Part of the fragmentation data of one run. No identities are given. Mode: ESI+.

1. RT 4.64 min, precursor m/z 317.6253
m/z | Rel. Int.
:--- | :---
89.0230 | 0.15
115.9999 | 0.10
135.0797 | 0.15
139.0176 | 0.09
179.0814 | 0.10
187.0787 | 0.10
208.0933 | 0.13
216.1095 | 0.09
217.0938 | 0.09
217.1222 | 0.17
221.0756 | 0.09
221.1019 | 0.13
229.0981 | 0.44
234.0906 | 0.31
238.1037 | 0.55
243.0979 | 0.34
252.1014 | 0.44
253.0871 | 0.13
256.0851 | 0.10
261.1038 | 0.19
274.0953 | 0.10
282.0896 | 0.19
283.1021 | 1.00
284.1183 | 0.18
286.1049 | 0.15
291.0911 | 0.16
295.1136 | 0.20
297.1169 | 0.10

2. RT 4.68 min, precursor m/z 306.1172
m/z | Rel. Int.
:--- | :---
116.0464 | 0.06
121.0653 | 0.06
123.0799 | 0.06
125.0975 | 0.08
134.0576 | 1.00
135.1181 | 0.06
147.0849 | 0.06
157.0953 | 0.06
162.9881 | 0.06
199.1284 | 0.06
222.0876 | 0.06
237.0374 | 0.06
238.0985 | 0.06
243.0979 | 0.13
252.1013 | 0.06
253.0813 | 0.06
259.0956 | 0.24
260.0988 | 0.06
261.1045 | 0.07
273.0861 | 0.07
275.0663 | 0.06
279.0722 | 0.06
281.0732 | 0.07
282.0912 | 0.09
283.1020 | 0.06
293.0953 | 0.06
304.1248 | 0.08
304.1640 | 0.06

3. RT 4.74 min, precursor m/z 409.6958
m/z | Rel. Int.
:--- | :---
128.0500 | 0.01
130.0632 | 0.15
135.1261 | 0.01
171.0723 | 0.02
175.0443 | 0.02
213.1146 | 0.02
227.0892 | 0.01
229.0899 | 0.02
238.0908 | 0.01
275.1283 | 0.02
278.0936 | 0.02
294.1172 | 0.01
303.0507 | 0.02
304.2342 | 0.01
312.1616 | 0.01
339.1615 | 0.01
345.1610 | 0.02
354.1893 | 0.02
360.1839 | 0.04
360.6821 | 0.02
362.1320 | 0.02
367.2376 | 0.02
374.6709 | 0.02
378.0797 | 0.01
387.1167 | 0.01
395.6993 | 0.06
402.7093 | 0.01
409.6987 | 1.00

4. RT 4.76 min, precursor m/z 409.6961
m/z | Rel. Int.
:--- | :---
84.0813 | 0.08
124.1159 | 0.07
130.0658 | 0.11
157.1007 | 0.08
175.0377 | 0.12
176.9676 | 0.10
183.0211 | 0.08
189.0811 | 0.12
196.0202 | 0.07
210.9888 | 0.08
217.1183 | 0.13
219.0714 | 0.08
241.0737 | 0.08
243.0894 | 0.07
245.1164 | 0.07
256.0785 | 0.08
282.1559 | 0.08
329.0688 | 0.07
339.1563 | 0.07
351.1629 | 0.09
360.1758 | 0.09
361.1873 | 0.12
364.1213 | 0.13
367.1331 | 0.07
376.4256 | 0.07
378.1304 | 0.10
405.6953 | 0.08
409.6954 | 1.00

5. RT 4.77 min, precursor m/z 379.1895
m/z | Rel. Int.
:--- | :---
95.0098 | 0.20
119.0772 | 0.05
134.9935 | 0.07
149.0534 | 0.05
159.0092 | 1.00
159.0441 | 0.06
166.0840 | 0.06
171.1239 | 0.05
184.0410 | 0.05
193.0373 | 0.06
204.0653 | 0.07
219.0189 | 0.06
247.1107 | 0.07
270.0626 | 0.07
277.1678 | 0.06
280.1374 | 0.07
287.0571 | 0.07
304.3522 | 0.07
314.0770 | 0.06
325.0164 | 0.06
327.0782 | 0.07
360.6621 | 0.06
365.2141 | 0.06
377.1164 | 0.09
377.1424 | 0.07
377.1764 | 0.06
377.2278 | 0.15
379.1909 | 0.16

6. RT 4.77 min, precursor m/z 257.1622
m/z | Rel. Int.
:--- | :---
109.1235 | 0.16
114.0891 | 0.21
115.0506 | 0.16
115.0949 | 0.10
135.1103 | 0.18
144.0807 | 1.00
161.0558 | 0.10
161.1237 | 0.15
162.0287 | 0.15
163.1489 | 0.10
174.0310 | 0.12
175.1230 | 0.70
177.0471 | 0.30
181.1619 | 0.13
199.0695 | 0.16
205.0479 | 0.13
205.1958 | 0.76
214.1182 | 0.15
217.0838 | 0.15
219.1756 | 0.14
223.1297 | 0.14
223.2244 | 0.12
226.1294 | 0.14
229.0492 | 0.24
230.0444 | 0.17
230.9340 | 0.18
234.9569 | 0.24
237.1042 | 0.16

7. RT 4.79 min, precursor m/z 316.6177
m/z | Rel. Int.
:--- | :---
86.0101 | 0.03
95.0467 | 0.04
121.1011 | 0.04
149.0588 | 0.15
161.0452 | 0.04
187.0306 | 0.04
209.0819 | 0.04
229.0859 | 0.04
233.0911 | 0.05
238.0844 | 0.03
242.0831 | 0.03
246.0896 | 0.03
251.0892 | 0.06
254.0922 | 0.04
259.0879 | 0.04
260.0921 | 0.05
271.1437 | 0.04
273.0907 | 0.14
274.0701 | 0.04
282.0921 | 1.00
285.1017 | 0.06
291.0982 | 0.08
294.1053 | 0.21
295.1066 | 0.04
296.0917 | 0.03
303.0951 | 0.04
305.1065 | 0.04
315.0838 | 0.06

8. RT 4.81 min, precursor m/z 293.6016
m/z | Rel. Int.
:--- | :---
118.9998 | 0.12
123.0396 | 0.15
133.9680 | 0.10
134.0495 | 0.09
137.0578 | 0.08
145.0600 | 0.09
152.0592 | 0.08
155.0628 | 0.09
175.0448 | 0.08
181.0958 | 0.08
193.0757 | 0.11
200.1528 | 0.09
213.2635 | 0.08
219.1329 | 0.10
231.0766 | 0.09
237.0464 | 0.11
237.0810 | 0.08
243.1168 | 0.09
248.8411 | 0.08
251.0986 | 0.12
252.0748 | 0.09
260.1017 | 0.10
268.0909 | 0.14
272.0277 | 0.10
275.1148 | 0.08
277.8582 | 0.09
282.0969 | 1.00
283.0537 | 0.08

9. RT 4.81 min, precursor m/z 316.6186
m/z | Rel. Int.
:--- | :---
81.0338 | 0.03
121.0984 | 0.02
149.0581 | 0.05
160.0632 | 0.03
175.0365 | 0.03
187.1095 | 0.03
195.1719 | 0.03
198.0811 | 0.03
199.1149 | 0.03
209.0458 | 0.02
225.0678 | 0.03
234.0738 | 0.02
260.0994 | 0.05
261.0916 | 0.03
261.1221 | 0.04
273.0874 | 0.11
273.3087 | 0.02
282.0928 | 1.00
283.0978 | 0.06
284.0868 | 0.02
284.8073 | 0.03
285.0912 | 0.03
291.0956 | 0.03
294.1026 | 0.25
296.1027 | 0.03
305.0684 | 0.03
305.1154 | 0.09
315.0785 | 0.04

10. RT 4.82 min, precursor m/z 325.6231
m/z | Rel. Int.
:--- | :---
113.9611 | 0.65
148.0352 | 0.65
161.0572 | 0.58
161.1335 | 0.52
172.0861 | 0.37
179.0806 | 0.45
180.9915 | 0.37
182.1026 | 0.35
195.0791 | 0.48
199.0416 | 0.40
203.0331 | 0.42
203.0614 | 0.52
209.1276 | 0.42
214.9969 | 0.60
231.0736 | 0.65
233.9944 | 0.40
242.0505 | 0.48
250.1079 | 0.48
273.0997 | 0.40
282.0886 | 0.92
283.0765 | 0.39
292.1281 | 0.55
293.0753 | 0.73
294.0990 | 0.89
300.1660 | 0.40
302.0898 | 0.94
313.1024 | 1.00
321.9251 | 0.39

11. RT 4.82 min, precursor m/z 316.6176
m/z | Rel. Int.
:--- | :---
81.0338 | 0.03
95.0112 | 0.03
145.1009 | 0.03
149.0617 | 0.05
154.0637 | 0.03
157.0979 | 0.06
161.0564 | 0.06
165.0700 | 0.03
198.0624 | 0.03
216.0852 | 0.03
220.0879 | 0.03
224.0882 | 0.04
239.0636 | 0.04
246.0993 | 0.04
251.0895 | 0.05
255.0901 | 0.04
259.1011 | 0.03
268.0969 | 0.04
269.1057 | 0.03
273.0888 | 0.13
282.0424 | 0.03
282.0937 | 1.00
285.1043 | 0.07
291.0991 | 0.12
292.1212 | 0.03
294.1049 | 0.28
296.1022 | 0.05
305.1076 | 0.10

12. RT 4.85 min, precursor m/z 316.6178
m/z | Rel. Int.
:--- | :---
139.0159 | 0.03
145.1013 | 0.05
149.0589 | 0.08
159.0762 | 0.04
208.0663 | 0.03
215.0909 | 0.04
216.0940 | 0.03
217.0819 | 0.03
220.0906 | 0.03
224.0872 | 0.03
228.0707 | 0.03
238.0851 | 0.03
251.0962 | 0.06
255.0495 | 0.03
260.0986 | 0.07
268.0960 | 0.05
269.0959 | 0.03
273.0937 | 0.11
277.1349 | 0.04
278.9449 | 0.03
282.0921 | 1.00
283.1000 | 0.03
284.8043 | 0.04
285.1011 | 0.07
291.0994 | 0.07
294.1044 | 0.23
296.1000 | 0.04
305.1077 | 0.08

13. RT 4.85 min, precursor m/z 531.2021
m/z | Rel. Int.
:--- | :---
95.0476 | 0.13
161.0598 | 0.50
175.0766 | 0.11
239.0595 | 0.12
277.1398 | 0.18
409.1958 | 0.12
425.1926 | 0.11
427.2077 | 0.14
455.1910 | 0.11
468.1852 | 0.22
471.2021 | 0.15
477.1849 | 0.48
477.6872 | 0.11
478.1850 | 0.11
483.1700 | 0.24
484.1795 | 0.15
486.1912 | 0.45
486.6909 | 0.21
490.1739 | 0.67
490.6744 | 0.33
491.1819 | 0.18
493.1817 | 1.00
499.1809 | 0.78
499.6795 | 0.30
500.1862 | 0.13
501.1777 | 0.63
502.1907 | 0.18
510.6909 | 0.18

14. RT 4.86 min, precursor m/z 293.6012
m/z | Rel. Int.
:--- | :---
95.0117 | 0.18
141.0653 | 0.12
147.1138 | 0.11
149.0051 | 0.09
150.9885 | 0.11
155.0482 | 0.09
161.0585 | 0.21
167.0038 | 0.08
169.0856 | 0.11
174.0680 | 0.12
178.0957 | 0.11
180.0793 | 0.08
183.0357 | 0.14
197.0452 | 0.10
200.0525 | 0.11
205.0673 | 0.11
220.1011 | 0.13
230.0511 | 0.14
241.0967 | 0.12
251.0669 | 0.20
251.0947 | 0.09
251.1382 | 0.14
273.0842 | 0.12
274.1304 | 0.14
282.0914 | 1.00
284.0966 | 0.14
284.7759 | 0.10
290.0838 | 0.10

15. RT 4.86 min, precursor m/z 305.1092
m/z | Rel. Int.
:--- | :---
81.0335 | 0.07
124.0498 | 0.06
183.0879 | 0.07
199.0570 | 0.07
200.1133 | 0.10
201.0818 | 0.07
210.0418 | 0.08
228.0895 | 0.11
236.0516 | 0.12
245.0606 | 0.13
251.0955 | 0.16
252.0910 | 0.10
258.0731 | 0.10
265.1454 | 0.06
269.1056 | 0.07
273.0907 | 0.34
273.3257 | 0.09
276.9743 | 0.08
282.0929 | 0.73
283.3358 | 0.07
287.0741 | 0.23
288.0817 | 0.67
289.0879 | 0.15
293.0797 | 0.07
294.1054 | 0.16
296.1053 | 0.11
303.1032 | 1.00
305.1052 | 0.07

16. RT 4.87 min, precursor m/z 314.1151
m/z | Rel. Int.
:--- | :---
109.0664 | 0.11
145.1036 | 0.07
149.0588 | 0.09
155.0832 | 0.08
185.1049 | 0.07
191.0444 | 0.07
194.0542 | 0.06
195.0460 | 0.06
198.0836 | 0.13
199.0722 | 0.10
206.8871 | 0.07
210.1336 | 0.08
215.0746 | 0.07
231.0306 | 0.06
244.0805 | 0.08
251.0960 | 0.12
263.1375 | 0.07
269.0999 | 0.07
273.0840 | 0.10
278.1902 | 0.11
281.1107 | 0.07
282.0945 | 1.00
283.1723 | 0.07
291.1005 | 0.09
294.1029 | 0.27
301.1114 | 0.06
302.0977 | 0.07
305.1078 | 0.11

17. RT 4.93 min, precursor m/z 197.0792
m/z | Rel. Int.
:--- | :---
74.9309 | 0.02
81.0680 | 0.04
121.0622 | 0.05
123.0829 | 0.05
125.0033 | 0.04
133.0677 | 0.03
137.0587 | 0.05
151.0909 | 0.06
151.1447 | 0.05
155.0898 | 0.05
156.9443 | 0.04
158.0101 | 0.05
159.8275 | 0.03
161.0330 | 0.05
164.0455 | 0.03
166.2068 | 0.04
174.9733 | 0.14
179.0712 | 0.27
179.1015 | 0.04
180.0716 | 0.05
180.1450 | 0.04
182.0490 | 0.04
194.0636 | 0.04
195.0509 | 0.03
197.0815 | 1.00

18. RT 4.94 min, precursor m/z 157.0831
m/z | Rel. Int.
:--- | :---
85.0275 | 0.08
106.9923 | 0.05
114.0890 | 0.06
124.9781 | 0.06
125.0001 | 0.09
133.9674 | 0.06
154.0756 | 0.07
157.0813 | 1.00

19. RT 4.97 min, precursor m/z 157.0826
m/z | Rel. Int.
:--- | :---
122.9495 | 0.09
138.9503 | 0.08
142.9838 | 0.10
151.9520 | 0.07
157.0809 | 1.00

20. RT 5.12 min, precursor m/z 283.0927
m/z | Rel. Int.
:--- | :---
86.0958 | 0.12
121.0203 | 0.10
121.0696 | 0.07
150.9928 | 0.13
158.0104 | 0.11
171.0138 | 0.11
172.0813 | 0.09
182.1137 | 0.10
186.9670 | 0.07
196.0222 | 0.11
199.0809 | 0.14
208.0815 | 0.10
208.9912 | 0.06
210.0677 | 0.11
213.0507 | 0.11
221.1881 | 0.15
271.1029 | 0.11
274.1094 | 0.06
281.0811 | 0.10
281.1663 | 0.07
283.0920 | 1.00

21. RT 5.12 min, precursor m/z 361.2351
m/z | Rel. Int.
:--- | :---
81.0288 | 0.34
81.0709 | 0.17
125.0578 | 0.33
147.0378 | 0.14
177.0444 | 0.22
179.1074 | 0.19
195.0609 | 0.20
209.0811 | 0.22
213.0155 | 0.14
229.0941 | 0.14
231.0268 | 0.35
234.0930 | 0.26
257.1140 | 0.17
259.1637 | 1.00
263.0869 | 0.15
265.1001 | 0.23
273.1126 | 0.15
282.1139 | 0.15
283.1372 | 0.18
289.0599 | 0.23
299.1290 | 0.15
300.1423 | 0.16
305.1270 | 0.14
306.0626 | 0.16
325.1221 | 0.15
337.1872 | 0.18
345.1333 | 0.28
361.2377 | 0.59

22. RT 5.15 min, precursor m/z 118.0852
m/z | Rel. Int.
:--- | :---
96.9944 | 0.10
118.0853 | 1.00

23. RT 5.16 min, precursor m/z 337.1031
m/z | Rel. Int.
:--- | :---
95.0500 | 0.07
97.0265 | 0.08
98.9771 | 0.12
134.0679 | 0.07
155.0544 | 0.07
166.0675 | 0.10
173.0591 | 0.10
187.0452 | 0.08
189.0909 | 0.07
220.0722 | 0.07
221.1018 | 0.07
234.0543 | 0.08
234.0898 | 0.17
243.0861 | 0.10
255.1070 | 0.07
269.0832 | 0.07
271.0651 | 0.10
282.0917 | 0.08
283.1019 | 0.08
286.2790 | 0.10
291.8971 | 0.08
294.9179 | 0.10
295.0739 | 0.09
305.0825 | 0.08
312.9308 | 0.10
321.1224 | 0.09
335.1760 | 0.15
337.1059 | 1.00

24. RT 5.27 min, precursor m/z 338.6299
m/z | Rel. Int.
:--- | :---
81.0337 | 0.28
98.9741 | 0.53
116.9859 | 0.41
123.1144 | 0.28
135.0794 | 0.12
140.0000 | 0.21
153.0089 | 0.21
158.0108 | 0.51
176.0217 | 0.38
187.1119 | 0.13
212.0975 | 0.18
213.0844 | 0.17
215.0976 | 0.13
216.1152 | 0.30
217.1210 | 0.21
225.0909 | 0.21
233.1063 | 0.13
234.0908 | 0.64
239.0856 | 0.13
243.0967 | 0.29
243.1422 | 0.13
252.1033 | 0.23
256.0898 | 0.13
259.1074 | 0.14
268.1170 | 0.13
273.1003 | 0.16
282.1056 | 0.21
337.1028 | 1.00

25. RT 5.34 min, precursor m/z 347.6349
m/z | Rel. Int.
:--- | :---
113.9380 | 0.76
141.0708 | 0.60
142.0257 | 0.40
175.0327 | 0.42
211.0707 | 0.73
214.8632 | 0.40
216.0122 | 0.51
229.0894 | 0.51
239.0970 | 0.44
241.8416 | 0.38
242.2532 | 0.33
259.1672 | 0.47
274.0250 | 0.51
275.0716 | 0.49
285.1341 | 0.62
287.9512 | 0.51
295.9390 | 0.38
304.9739 | 1.00
305.3678 | 0.58
311.8692 | 0.64
313.0532 | 0.56
317.0760 | 0.42
319.1579 | 0.40
323.1677 | 0.38
323.9027 | 0.24
335.8787 | 0.64
346.1131 | 0.38

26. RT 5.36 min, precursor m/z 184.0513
m/z | Rel. Int.
:--- | :---
128.0582 | 0.04
128.9539 | 0.06
139.0193 | 0.04
141.9587 | 0.10
145.0291 | 0.06
147.0387 | 0.09
155.0874 | 0.09
156.0268 | 0.05
156.0958 | 0.04
156.1361 | 0.16
159.9707 | 0.10
161.0421 | 0.06
164.0347 | 0.05
165.0269 | 0.04
169.0746 | 0.05
170.0396 | 0.93
171.0404 | 0.08
173.0518 | 0.05
177.1929 | 0.04
179.0456 | 1.00
181.0310 | 0.05
181.9698 | 0.05
182.0503 | 0.63
184.0502 | 0.16

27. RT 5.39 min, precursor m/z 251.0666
m/z | Rel. Int.
:--- | :---
134.0591 | 0.03
152.0706 | 0.01
179.0499 | 0.01
198.1066 | 0.01
202.9358 | 0.01
213.7784 | 0.01
251.0661 | 1.00

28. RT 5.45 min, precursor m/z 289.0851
m/z | Rel. Int.
:--- | :---
147.0432 | 0.04
155.0854 | 0.03
156.0876 | 0.02
159.0394 | 0.03
161.0371 | 0.03
168.0570 | 0.02
170.0404 | 0.05
175.0372 | 0.10
183.0795 | 0.04
187.0362 | 0.06
187.0742 | 0.03
211.0734 | 0.06
213.0559 | 0.04
229.0838 | 0.34
230.0884 | 0.06
248.0575 | 0.06
251.0661 | 0.14
257.0645 | 0.28
257.2481 | 0.02
266.0706 | 0.76
266.2858 | 0.02
267.0700 | 0.03
269.0765 | 0.06
275.0745 | 1.00
278.0792 | 0.05
284.0828 | 0.03
285.0429 | 0.06
287.0858 | 0.04

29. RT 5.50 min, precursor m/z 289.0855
m/z | Rel. Int.
:--- | :---
85.0650 | 0.02
131.0484 | 0.02
161.0348 | 0.04
170.0414 | 0.03
175.0372 | 0.06
183.0804 | 0.03
187.0349 | 0.02
211.0735 | 0.05
213.0545 | 0.03
229.0843 | 0.22
230.0855 | 0.02
248.0583 | 0.08
251.0677 | 0.12
257.0637 | 0.27
258.0647 | 0.03
266.0688 | 0.79
267.0723 | 0.06
267.3181 | 0.02
269.0782 | 0.04
271.2188 | 0.02
275.0741 | 1.00
276.0766 | 0.04
277.0674 | 0.02
278.0809 | 0.06
279.0169 | 0.02
284.0802 | 0.03
285.0432 | 0.04
287.0813 | 0.06

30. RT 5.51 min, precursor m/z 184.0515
m/z | Rel. Int.
:--- | :---
115.0397 | 0.05
115.0520 | 0.04
123.0707 | 0.03
133.0225 | 0.06
133.9786 | 0.04
134.0163 | 0.03
143.0253 | 0.03
147.0326 | 0.03
152.0303 | 0.24
152.0642 | 0.03
153.9836 | 0.03
155.0487 | 0.03
155.0884 | 0.07
156.1382 | 0.11
157.0630 | 0.04
159.9664 | 0.03
161.0351 | 0.67
170.0407 | 1.00
170.0737 | 0.04
170.1508 | 0.05
170.1992 | 0.04
172.0817 | 0.03
173.0311 | 0.04
173.0452 | 0.04
174.9380 | 0.03
179.0465 | 0.41
182.0517 | 0.22
184.0534 | 0.11

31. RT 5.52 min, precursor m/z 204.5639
m/z | Rel. Int.
:--- | :---
83.0868 | 0.15
108.9561 | 0.14
123.1160 | 0.27
126.9851 | 0.14
130.9503 | 0.20
133.1016 | 0.28
143.0359 | 0.18
143.0811 | 0.15
158.0683 | 0.17
160.0167 | 0.32
161.0370 | 0.30
169.0172 | 0.22
169.0531 | 0.15
170.0394 | 1.00
172.0194 | 0.44
172.0922 | 0.14
174.1028 | 0.28
174.9736 | 0.12
178.0307 | 0.15
181.1093 | 0.22
182.0465 | 0.39
182.1044 | 0.21
184.0531 | 0.34
185.0589 | 0.46
189.0422 | 0.15
192.0372 | 0.44
193.0538 | 0.54
202.0683 | 0.14

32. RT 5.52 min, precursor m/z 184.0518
m/z | Rel. Int.
:--- | :---
98.9826 | 0.04
99.0219 | 0.04
128.0619 | 0.04
129.0685 | 0.08
132.0303 | 0.06
134.0309 | 0.06
141.0400 | 0.08
143.0212 | 0.07
147.0406 | 0.06
148.0456 | 0.05
150.0329 | 0.05
152.0241 | 0.11
152.0928 | 0.06
154.0670 | 0.05
155.9743 | 0.06
156.0882 | 0.04
159.1128 | 0.04
159.9668 | 0.23
161.0360 | 0.61
162.0094 | 0.05
162.9758 | 0.05
165.1640 | 0.05
170.0399 | 1.00
172.0318 | 0.11
176.0327 | 0.07
179.0466 | 0.52
182.0497 | 0.08
184.0487 | 0.10

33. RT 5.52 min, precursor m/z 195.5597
m/z | Rel. Int.
:--- | :---
102.9344 | 0.05
124.0176 | 0.04
128.0644 | 0.07
133.0401 | 0.03
134.0186 | 0.10
139.0391 | 0.04
142.0276 | 0.03
152.0299 | 0.19
153.0688 | 0.05
155.0874 | 0.07
155.1612 | 0.05
156.0394 | 0.04
161.0015 | 0.07
161.0355 | 0.70
168.0608 | 0.05
170.0402 | 1.00
170.1483 | 0.04
170.1999 | 0.07
173.0419 | 0.13
174.9749 | 0.07
175.0068 | 0.04
179.0448 | 0.32
182.0497 | 0.15
184.0333 | 0.06
184.0599 | 0.06
191.0237 | 0.04
191.0579 | 0.07
193.0560 | 0.69

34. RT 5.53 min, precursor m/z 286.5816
m/z | Rel. Int.
:--- | :---
85.0607 | 0.06
141.0464 | 0.05
152.0327 | 0.08
156.0288 | 0.04
160.0731 | 0.06
161.0285 | 0.06
161.0967 | 0.06
170.0419 | 0.06
175.0350 | 0.07
187.0342 | 0.06
193.0353 | 0.05
211.1421 | 0.06
229.0872 | 0.17
230.0798 | 0.17
234.0823 | 0.05
245.0095 | 0.06
251.2037 | 0.10
257.0638 | 0.17
257.2845 | 0.05
259.9959 | 0.04
262.9432 | 0.10
266.0660 | 0.55
272.7072 | 0.06
273.0751 | 0.10
273.1197 | 0.05
275.0751 | 1.00
275.2109 | 0.05
285.0444 | 0.14

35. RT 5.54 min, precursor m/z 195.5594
m/z | Rel. Int.
:--- | :---
115.0570 | 0.06
124.0385 | 0.06
130.8842 | 0.05
133.0402 | 0.08
135.0411 | 0.07
142.0466 | 0.05
142.0788 | 0.05
151.1441 | 0.05
152.0304 | 0.18
156.9670 | 0.04
161.0348 | 0.99
161.1093 | 0.08
164.0390 | 0.05
168.8723 | 0.05
170.0413 | 1.00
170.9281 | 0.05
171.0447 | 0.05
172.1041 | 0.05
173.1761 | 0.05
174.2093 | 0.06
177.1303 | 0.06
179.0430 | 0.29
182.0470 | 0.24
183.0153 | 0.04
184.0499 | 0.17
185.0548 | 0.04
190.9812 | 0.04
193.0570 | 0.43

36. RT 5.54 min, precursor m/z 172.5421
m/z | Rel. Int.
:--- | :---
102.9705 | 0.09
104.0107 | 0.12
132.0086 | 0.13
133.0411 | 0.10
149.9405 | 0.08
150.0123 | 1.00
151.0019 | 0.09
151.0182 | 0.10
155.0430 | 0.09
156.9578 | 0.12
161.0338 | 0.22
167.9436 | 0.09
170.0306 | 0.05

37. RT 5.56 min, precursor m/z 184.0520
m/z | Rel. Int.
:--- | :---
84.9397 | 0.11
84.9559 | 0.09
106.0247 | 0.14
108.9570 | 0.17
113.9576 | 0.09
131.9772 | 0.20
141.0800 | 0.11
141.9338 | 0.07
141.9543 | 0.10
142.0441 | 0.17
151.0092 | 0.10
152.0321 | 0.56
153.0668 | 0.08
156.1374 | 0.45
157.1413 | 0.09
157.9762 | 0.08
159.9672 | 0.34
161.0377 | 0.93
161.1876 | 0.13
162.0155 | 0.11
162.0353 | 0.13
163.0024 | 0.14
167.0815 | 0.07
170.0418 | 1.00
170.1657 | 0.10
179.0473 | 0.30
181.0130 | 0.13
182.0513 | 0.34

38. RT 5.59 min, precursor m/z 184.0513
m/z | Rel. Int.
:--- | :---
97.9694 | 0.07
113.9568 | 0.06
128.0588 | 0.08
132.9908 | 0.09
133.9782 | 0.06
134.0203 | 0.10
141.9610 | 0.08
152.0295 | 0.19
153.0293 | 0.10
155.0872 | 0.16
156.1348 | 0.37
156.9783 | 0.05
159.9688 | 0.12
160.9650 | 0.06
161.0350 | 0.35
167.1093 | 0.09
170.0407 | 1.00
174.9687 | 0.14
179.0420 | 0.08
181.0137 | 0.06
182.0537 | 0.12
184.0476 | 0.10

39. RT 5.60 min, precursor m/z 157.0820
m/z | Rel. Int.
:--- | :---
125.0039 | 0.14
133.9740 | 0.08
134.9825 | 0.05
137.9651 | 0.13
157.0810 | 1.00

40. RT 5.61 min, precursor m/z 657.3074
m/z | Rel. Int.
:--- | :---
85.0303 | 0.01
112.0495 | 0.01
166.0812 | 0.01
176.0396 | 0.01
187.0922 | 0.01
188.1752 | 0.01
227.0938 | 0.01
227.1242 | 0.01
245.1356 | 0.05
267.1167 | 0.03
280.1381 | 0.01
323.0580 | 0.01
334.0027 | 0.01
383.7546 | 0.01
413.1203 | 0.02
413.1772 | 0.17
414.1833 | 0.04
431.2050 | 0.01
432.3954 | 0.01
453.2051 | 0.06
454.2200 | 0.02
461.6959 | 0.01
507.5008 | 0.01
513.1687 | 0.01
599.2567 | 0.01
609.2721 | 0.01
638.1063 | 0.01
657.3082 | 1.00

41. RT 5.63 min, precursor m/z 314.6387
m/z | Rel. Int.
:--- | :---
149.0566 | 0.06
155.0359 | 0.09
169.0975 | 0.05
178.0702 | 0.06
186.0611 | 0.05
193.1030 | 0.08
206.0760 | 0.19
207.0761 | 0.09
215.0864 | 0.08
217.0991 | 0.08
218.0744 | 0.06
218.1155 | 0.20
219.0868 | 0.11
227.1282 | 0.07
231.1031 | 0.13
239.1037 | 0.12
240.1069 | 1.00
241.1062 | 0.08
247.1472 | 0.08
249.1143 | 0.45
252.1193 | 0.13
258.1245 | 0.07
261.1223 | 0.08
261.1552 | 0.07
262.0775 | 0.06
262.1056 | 0.17
271.1075 | 0.14
274.1139 | 0.07

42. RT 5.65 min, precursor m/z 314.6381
m/z | Rel. Int.
:--- | :---
127.8310 | 0.06
149.0592 | 0.12
170.0539 | 0.06
178.0705 | 0.08
197.0860 | 0.07
206.0750 | 0.29
215.0812 | 0.16
218.1104 | 0.14
219.0841 | 0.30
220.1181 | 0.08
228.0952 | 0.06
230.0969 | 0.05
231.1024 | 0.21
239.0961 | 0.10
240.0402 | 0.09
240.1090 | 1.00
241.1150 | 0.08
248.1072 | 0.10
249.1139 | 0.73
251.1036 | 0.07
252.1156 | 0.10
253.1348 | 0.07
258.1107 | 0.08
261.1602 | 0.09
262.1022 | 0.58
263.1271 | 0.13
271.1071 | 0.28
294.1147 | 0.06

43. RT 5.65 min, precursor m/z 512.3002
m/z | Rel. Int.
:--- | :---
97.0280 | 0.06
132.0920 | 0.06
173.0786 | 0.07
180.1275 | 0.08
212.1270 | 0.06
229.0803 | 0.12
247.0672 | 0.06
251.0678 | 0.09
259.1023 | 0.06
262.9241 | 0.06
276.1906 | 0.07
276.8926 | 0.06
281.0721 | 0.07
287.1097 | 0.07
302.0992 | 0.06
321.0436 | 0.06
325.0859 | 0.06
369.1964 | 0.07
391.0646 | 0.06
403.2092 | 0.10
419.7701 | 0.07
436.0778 | 0.07
438.9638 | 0.07
492.9418 | 0.08
494.6741 | 0.06
502.6845 | 0.06
510.1511 | 0.08
512.3047 | 1.00

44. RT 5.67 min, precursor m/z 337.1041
m/z | Rel. Int.
:--- | :---
120.0791 | 0.08
127.1163 | 0.11
148.0750 | 0.09
153.0224 | 0.08
167.0687 | 0.09
202.9497 | 0.11
205.1904 | 0.09
212.0842 | 0.08
221.0335 | 0.08
225.1600 | 0.10
229.0813 | 0.08
239.1055 | 0.08
240.0297 | 0.10
244.0925 | 0.14
258.0610 | 0.08
262.9643 | 0.12
280.1047 | 0.09
282.0992 | 0.10
284.8911 | 0.08
294.9129 | 0.10
304.0869 | 0.09
310.2062 | 0.11
312.9249 | 0.11
313.9311 | 0.09
325.9141 | 0.08
332.9330 | 0.10
335.1984 | 0.09
337.1034 | 1.00

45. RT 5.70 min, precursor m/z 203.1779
m/z | Rel. Int.
:--- | :---
81.0694 | 0.06
84.9565 | 0.03
91.0504 | 0.05
93.0720 | 0.03
95.0872 | 0.13
105.0668 | 0.02
107.0863 | 0.10
109.0987 | 0.07
119.0841 | 0.08
120.0840 | 0.02
122.1049 | 0.03
123.1156 | 0.03
131.0862 | 0.03
133.0974 | 0.07
135.1210 | 0.03
147.1170 | 0.13
158.1014 | 0.03
161.1287 | 0.03
170.0432 | 0.03
173.0327 | 0.02
175.1055 | 0.03
180.0890 | 0.07
191.0525 | 0.03
192.0332 | 0.09
193.0615 | 0.11
193.1404 | 0.03
195.0511 | 0.03
203.1802 | 1.00

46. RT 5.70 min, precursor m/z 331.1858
m/z | Rel. Int.
:--- | :---
81.0711 | 0.04
84.9581 | 0.04
85.1020 | 0.04
98.9732 | 0.05
153.0676 | 0.03
174.9885 | 0.03
203.1261 | 0.03
210.8525 | 0.04
229.0799 | 0.05
230.0332 | 0.03
239.0277 | 0.05
244.9549 | 0.03
253.0517 | 0.07
261.1025 | 0.03
263.1118 | 0.03
268.9055 | 0.04
270.1029 | 0.04
271.0962 | 0.05
283.1746 | 0.03
291.0552 | 0.04
291.8974 | 0.04
294.1554 | 0.04
300.1288 | 0.06
308.9305 | 0.04
311.8669 | 0.04
321.4011 | 0.04
329.1328 | 0.10
331.1891 | 1.00

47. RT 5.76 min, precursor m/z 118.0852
m/z | Rel. Int.
:--- | :---
115.5000 | 0.11
118.0864 | 1.00

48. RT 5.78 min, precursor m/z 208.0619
m/z | Rel. Int.
:--- | :---
125.9863 | 0.09
128.0613 | 0.08
130.0684 | 0.07
143.9939 | 0.10
154.0142 | 0.06
155.0820 | 0.06
156.0818 | 0.11
158.0276 | 0.10
159.0501 | 0.06
161.0155 | 0.07
162.0100 | 0.09
167.1091 | 0.06
169.0663 | 0.07
170.0214 | 0.07
181.0597 | 0.08
184.9494 | 0.05
185.0465 | 1.00
185.1481 | 0.06
187.7836 | 0.08
189.9976 | 0.06
194.0505 | 0.52
196.0278 | 0.06
197.0478 | 0.06
199.0659 | 0.11
202.9820 | 0.08
203.1787 | 0.07
205.0637 | 0.07
206.0657 | 0.15

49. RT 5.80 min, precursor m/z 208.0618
m/z | Rel. Int.
:--- | :---
84.9613 | 0.09
125.9826 | 0.09
128.0626 | 0.07
130.0154 | 0.09
143.9974 | 0.27
144.9988 | 0.11
155.0842 | 0.10
156.0503 | 0.07
158.0289 | 0.12
158.9959 | 0.10
159.0396 | 0.17
162.0112 | 0.31
169.0289 | 0.12
170.0257 | 0.11
170.9600 | 0.10
176.0357 | 0.13
182.0736 | 0.07
184.9845 | 0.16
185.0445 | 1.00
186.9684 | 0.11
187.0676 | 0.13
190.0548 | 0.10
194.0483 | 0.89
195.0478 | 0.11
197.0574 | 0.11
199.0688 | 0.23
200.0382 | 0.09
208.0612 | 0.33

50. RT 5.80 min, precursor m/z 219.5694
m/z | Rel. Int.
:--- | :---
81.0713 | 0.11
105.0656 | 0.10
109.1035 | 0.32
117.0473 | 0.12
123.1141 | 0.28
145.0725 | 0.11
145.0993 | 0.38
146.9538 | 0.10
155.0551 | 0.10
159.1131 | 0.38
165.0411 | 0.19
182.0689 | 0.12
185.0484 | 0.41
185.1537 | 0.11
185.7843 | 0.15
187.7990 | 0.15
188.0517 | 0.15
195.7864 | 0.10
196.0314 | 0.16
197.0514 | 0.11
198.0549 | 0.10
200.0470 | 0.33
201.1645 | 0.22
203.1770 | 0.12
206.0637 | 0.15
207.0421 | 1.00
208.0410 | 0.12
208.0625 | 0.19

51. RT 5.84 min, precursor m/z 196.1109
m/z | Rel. Int.
:--- | :---
128.0610 | 0.07
133.0444 | 0.09
137.0940 | 0.15
142.0433 | 0.12
151.0746 | 0.09
152.0277 | 0.09
156.9624 | 0.06
157.0679 | 0.11
161.0353 | 0.98
165.0657 | 0.06
169.0723 | 0.09
169.8642 | 0.07
170.0401 | 1.00
174.9738 | 0.08
179.0441 | 0.38
179.0715 | 0.06
181.0607 | 0.06
181.0898 | 0.27
182.0502 | 0.22
182.0824 | 0.06
184.0505 | 0.16
185.0649 | 0.06
186.0471 | 0.09
191.0410 | 0.08
193.0576 | 0.64
193.1045 | 0.09
194.0483 | 0.08
196.1131 | 0.55

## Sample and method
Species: Citrus sinensis
Mass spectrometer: maXis 4G
Preparation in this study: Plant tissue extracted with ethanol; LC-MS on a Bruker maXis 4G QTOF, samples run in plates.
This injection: genotype: rootstock: Swingle; material: Leaf; strain: Valencia; hlb disease rating: 5
Project: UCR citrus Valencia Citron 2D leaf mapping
